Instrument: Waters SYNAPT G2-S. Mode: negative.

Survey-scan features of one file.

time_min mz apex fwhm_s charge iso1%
5.53 196.913 1.6e2 41 - -
5.58 286.963 2.8e2 183 - -
5.58 178.912 2.0e2 76 - -
5.58 180.986 1.9e2 81 - -
5.58 178.936 1.7e2 15 - -
5.58 205.936 1.6e2 32 - -
5.58 441.042 1.5e2 23 - -
5.58 485.173 1.2e2 18 - -
5.63 295.068 2.7e2 84 - -
5.63 325.050 2.7e2 23 - -
5.63 613.174 2.4e2 79 - -
5.63 665.817 2.3e2 137 - -
5.63 263.070 2.1e2 195 - -
5.63 398.086 1.9e2 72 - -
5.63 178.971 1.8e2 18 - -
5.63 260.942 1.5e2 29 - -
5.63 951.331 1.5e2 29 - -
5.63 278.986 1.4e2 23 - -
5.63 725.247 1.3e2 24 - -
5.68 123.995 2.4e2 274 - -
5.68 435.119 1.9e2 84 - -
5.68 338.085 1.9e2 69 - -
5.68 280.864 1.8e2 122 - -
5.68 309.095 1.8e2 14 - -
5.68 627.224 1.8e2 53 - -
5.68 323.006 1.8e2 61 - -
5.68 400.979 1.6e2 55 - -
5.68 557.131 1.6e2 73 - -
5.68 626.902 1.5e2 21 - -
5.68 222.947 1.5e2 29 - -
5.73 395.105 2.8e2 35 - -
5.73 612.092 2.5e2 128 - -
5.73 409.162 2.1e2 52 - -
5.73 411.069 1.5e2 23 - -
5.73 341.017 1.4e2 50 - -
5.73 114.946 1.3e2 26 - -
5.73 429.129 1.2e2 17 - -
5.78 381.034 3.5e2 61 - -
5.78 942.310 2.5e2 29 - -
5.78 223.902 2.1e2 26 - -
5.78 250.054 2.0e2 171 - -
5.78 239.940 1.9e2 90 - -
5.78 171.041 1.8e2 46 - -
5.78 251.040 1.6e2 78 - -
5.86 212.902 2.6e2 550 - -
5.86 150.985 2.6e2 96 - -
5.86 236.993 2.5e2 137 - -
5.86 428.999 2.0e2 35 - -
5.86 145.878 1.7e2 29 - -
5.91 817.214 2.9e2 98 - -
5.91 780.195 2.6e2 14 - -
5.91 128.882 2.1e2 64 - -
5.91 238.981 2.1e2 32 - -
5.91 171.921 1.8e2 17 - -
5.91 310.036 1.4e2 41 - -
5.91 357.030 1.4e2 29 - -
5.96 291.056 2.6e2 35 - -
5.96 479.200 2.5e2 67 - -
5.96 234.978 1.8e2 23 - -
5.96 267.099 1.6e2 26 - -
5.96 377.025 1.5e2 52 - -
5.96 327.009 1.4e2 20 - -
6.01 292.841 2.8e2 151 - -
6.01 299.078 2.0e2 98 - -
6.01 129.929 1.8e2 23 - -
6.06 194.012 3.6e2 145 - -
6.06 323.049 2.3e2 116 - -
6.06 274.990 1.9e2 142 - -
6.06 323.034 1.8e2 20 - -
6.06 171.003 1.8e2 69 - -
6.11 249.061 4.0e2 26 - -
6.11 267.048 4.0e2 125 - -
6.11 449.130 3.6e2 46 - -
6.11 257.960 3.5e2 44 - -
6.11 365.066 3.5e2 61 - -
6.11 658.160 3.4e2 139 - -
6.11 249.026 3.2e2 58 - -
6.11 431.029 3.2e2 12 - -
6.11 425.209 3.1e2 163 - -
6.11 337.060 3.1e2 134 - -
6.11 351.056 3.0e2 134 - -
6.11 379.078 3.0e2 84 - -
6.11 441.092 3.0e2 102 - -
6.11 823.250 2.7e2 29 - -
6.11 475.001 2.7e2 116 - -
6.11 571.141 2.7e2 127 - -
6.11 283.089 2.6e2 128 - -
6.11 277.080 2.6e2 46 - -
6.11 227.046 2.6e2 344 - -
6.11 344.011 2.6e2 154 - -
6.11 424.023 2.5e2 270 - -
6.11 290.973 2.4e2 23 - -
6.11 281.073 2.4e2 58 - -
6.11 367.151 2.3e2 73 - -
6.11 209.008 1.9e2 38 - -
6.11 93.001 1.6e2 32 - -
6.16 505.152 3.5e2 98 - -
6.16 627.228 3.1e2 55 - -
6.16 354.075 2.2e2 43 - -
6.16 410.014 1.8e2 61 - -
